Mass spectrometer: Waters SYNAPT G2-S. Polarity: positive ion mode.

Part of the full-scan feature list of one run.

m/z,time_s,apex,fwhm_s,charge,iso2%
116.034,205,8.6e2,6,-,-
376.092,205,7.4e2,7,-,-
137.096,205,7.3e2,8,-,-
206.103,205,7.2e2,12,-,-
133.065,205,7.2e2,12,-,-
239.138,205,6.5e2,15,-,-
195.101,205,6.2e2,8,-,-
201.125,205,5.8e2,10,-,-
144.360,205,5.6e2,6,-,-
132.081,205,5.4e2,9,-,-
121.028,205,5.0e2,11,-,-
161.096,205,4.9e2,14,-,-
137.023,205,4.8e2,7,-,-
140.036,205,4.7e2,9,-,-
144.341,205,4.5e2,12,-,-
173.081,205,4.2e2,10,-,-
174.090,205,4.1e2,8,-,-
249.090,205,4.0e2,8,-,-
228.098,206,2.3e3,7,-,-
129.055,206,1.9e3,7,-,-
137.059,206,1.8e3,9,-,-
156.102,206,1.8e3,7,-,-
254.150,206,1.7e3,7,-,-
118.065,206,1.5e3,20,-,-
163.039,206,1.4e3,9,-,-
297.144,206,1.4e3,12,-,-
269.148,206,1.4e3,7,-,-
195.138,206,1.3e3,9,-,-
166.097,206,1.2e3,7,-,-
179.049,206,1.2e3,9,-,-
152.071,206,1.1e3,10,-,-
242.012,206,1.1e3,6,-,-
223.074,206,1.0e3,6,-,-
231.134,206,1.0e3,7,-,-
179.070,206,1.0e3,12,-,-
242.113,206,1.0e3,7,-,-
215.139,206,9.0e2,7,-,-
136.076,206,8.5e2,10,-,-
170.081,206,8.3e2,9,-,-
613.280,206,8.0e2,6,-,-
182.081,206,7.7e2,12,-,-
174.112,206,7.6e2,7,-,-
247.107,206,7.6e2,8,-,-
147.080,206,7.6e2,11,-,-
164.038,206,7.5e2,7,-,-
190.086,206,7.4e2,7,-,-
181.062,206,7.3e2,8,-,-
165.090,206,7.2e2,8,-,-
237.121,206,7.0e2,6,-,-
281.149,206,7.0e2,12,-,-
153.054,206,6.9e2,11,-,-
291.137,206,6.8e2,10,-,-
204.085,206,6.8e2,16,-,-
287.161,206,6.8e2,3,-,-
153.066,206,6.6e2,8,-,-
135.081,206,6.4e2,10,-,-
236.058,206,6.4e2,5,-,-
177.127,206,6.2e2,7,-,-
268.165,206,6.2e2,39,-,-
284.099,206,6.1e2,10,-,-
279.095,206,5.7e2,11,-,-
240.134,206,5.6e2,5,-,-
125.096,206,5.1e2,7,-,-
433.129,206,5.1e2,8,-,-
213.111,206,4.8e2,7,-,-
177.090,206,4.8e2,10,-,-
253.143,206,4.5e2,8,-,-
188.106,206,4.4e2,16,-,-
174.055,206,4.3e2,4,-,-
223.108,206,4.1e2,20,-,-
155.070,206,4.0e2,10,-,-
123.044,207,2.2e3,9,-,-
433.109,207,2.0e3,4,-,-
189.125,207,1.7e3,8,-,-
133.102,207,1.6e3,10,-,-
217.119,207,1.5e3,5,-,-
149.096,207,1.4e3,10,-,-
125.071,207,1.4e3,7,-,-
254.069,207,1.1e3,9,-,-
175.148,207,1.1e3,9,-,-
130.050,207,1.1e3,9,-,-
228.051,207,1.0e3,8,-,-
135.117,207,1.0e3,8,-,-
261.145,207,1.0e3,6,-,-
286.140,207,9.5e2,6,-,-
147.116,207,9.5e2,10,-,-
178.086,207,9.3e2,10,-,-
235.132,207,8.9e2,11,-,-
121.101,207,7.9e2,9,-,-
364.138,207,7.9e2,7,-,-
107.085,207,6.9e2,10,-,-
227.103,207,6.6e2,9,-,-
237.149,207,5.5e2,10,-,-
301.176,207,5.5e2,10,-,-
222.054,207,5.5e2,5,-,-
130.086,207,5.4e2,11,-,-
189.089,207,5.3e2,11,-,-
199.074,207,5.2e2,8,-,-
344.151,207,5.2e2,12,-,-
115.054,207,4.9e2,11,-,-
135.055,207,4.8e2,7,-,-
179.081,207,4.7e2,12,-,-
183.101,207,4.5e2,4,-,-
180.087,207,4.5e2,15,-,-
109.065,207,4.5e2,7,-,-
219.102,207,4.4e2,13,-,-
129.102,207,4.2e2,9,-,-
273.181,207,4.2e2,8,-,-
251.139,207,4.1e2,13,-,-
107.049,208,1.8e3,10,-,-
132.065,208,1.7e3,11,-,-
243.134,208,1.5e3,6,-,-
175.108,208,1.5e3,5,-,-
501.189,208,1.4e3,7,1,-
310.128,208,1.4e3,4,1,-
350.123,208,1.4e3,8,-,-
209.117,208,1.3e3,11,-,-
285.101,208,1.2e3,8,-,-
199.108,208,1.2e3,8,-,-
124.075,208,1.2e3,9,-,-
366.117,208,1.1e3,8,-,-
142.086,208,1.1e3,9,-,-
149.060,208,1.1e3,11,-,-
219.136,208,1.1e3,8,-,-
213.122,208,1.0e3,10,-,-
181.086,208,1.0e3,11,-,-
163.112,208,8.9e2,8,-,-
167.071,208,8.7e2,10,-,-
307.032,208,8.3e2,9,-,-
123.117,208,8.3e2,15,-,-
171.114,208,8.0e2,5,-,-
462.265,208,7.8e2,6,-,-
287.158,208,7.8e2,5,-,-
227.070,208,7.7e2,8,-,-
194.066,208,7.6e2,8,-,-
205.122,208,7.6e2,7,-,-
207.065,208,7.6e2,10,-,-
352.102,208,7.2e2,9,-,-
135.030,208,7.1e2,18,-,-
450.138,208,7.1e2,6,-,-
236.091,208,6.8e2,10,-,-
210.076,208,6.6e2,5,-,-
165.127,208,6.6e2,6,-,-
527.045,208,6.6e2,9,-,-
490.170,208,6.6e2,10,-,-
255.135,208,6.5e2,6,-,-
181.049,208,6.5e2,10,-,-
223.133,208,6.4e2,10,-,-
221.080,208,6.3e2,7,-,-
122.026,208,6.1e2,12,-,-
239.069,208,6.0e2,6,-,-
192.065,208,5.8e2,8,-,-
184.060,208,5.7e2,16,-,-
159.082,208,5.6e2,8,-,-
259.165,208,5.1e2,6,-,-
173.096,208,5.0e2,6,-,-
139.038,208,4.9e2,9,-,-
100.076,208,4.9e2,14,-,-
194.154,208,4.5e2,4,-,-
141.069,208,4.5e2,12,-,-
194.081,208,4.5e2,11,-,-
169.050,208,4.4e2,6,-,-
293.117,208,4.4e2,4,-,-
145.066,208,4.4e2,7,-,-
292.120,208,4.2e2,8,-,-
254.101,208,4.2e2,9,-,-
193.159,208,4.1e2,9,-,-
119.050,208,4.0e2,10,-,-
210.042,209,2.1e3,7,-,-
301.070,209,2.1e3,7,-,-
153.138,209,1.8e3,6,-,-
146.060,209,1.7e3,19,-,-
209.128,209,1.7e3,7,-,-
183.043,209,1.7e3,5,-,-
355.262,209,1.6e3,6,-,-
156.032,209,1.5e3,5,-,-
192.032,209,1.5e3,7,-,-
154.050,209,1.3e3,9,-,-
238.144,209,1.2e3,6,-,-
193.049,209,1.2e3,6,-,-
156.066,209,1.2e3,6,-,-
177.054,209,1.1e3,10,-,-
511.052,209,1.0e3,6,-,-
151.075,209,9.8e2,10,-,-
208.061,209,9.4e2,9,-,-
304.121,209,9.2e2,6,-,-
322.131,209,9.1e2,8,-,-
157.097,209,8.9e2,7,-,-
245.150,209,8.8e2,8,-,-
163.076,209,8.0e2,9,-,-
211.109,209,7.9e2,12,-,-
257.149,209,7.6e2,6,-,-
144.383,209,7.4e2,9,-,-
200.091,209,7.4e2,6,-,-
138.091,209,7.2e2,9,-,-
283.138,209,7.1e2,9,-,-
197.092,209,7.1e2,10,-,-
229.120,209,7.0e2,6,-,-
114.055,209,6.4e2,8,-,-
105.069,209,6.4e2,11,-,-
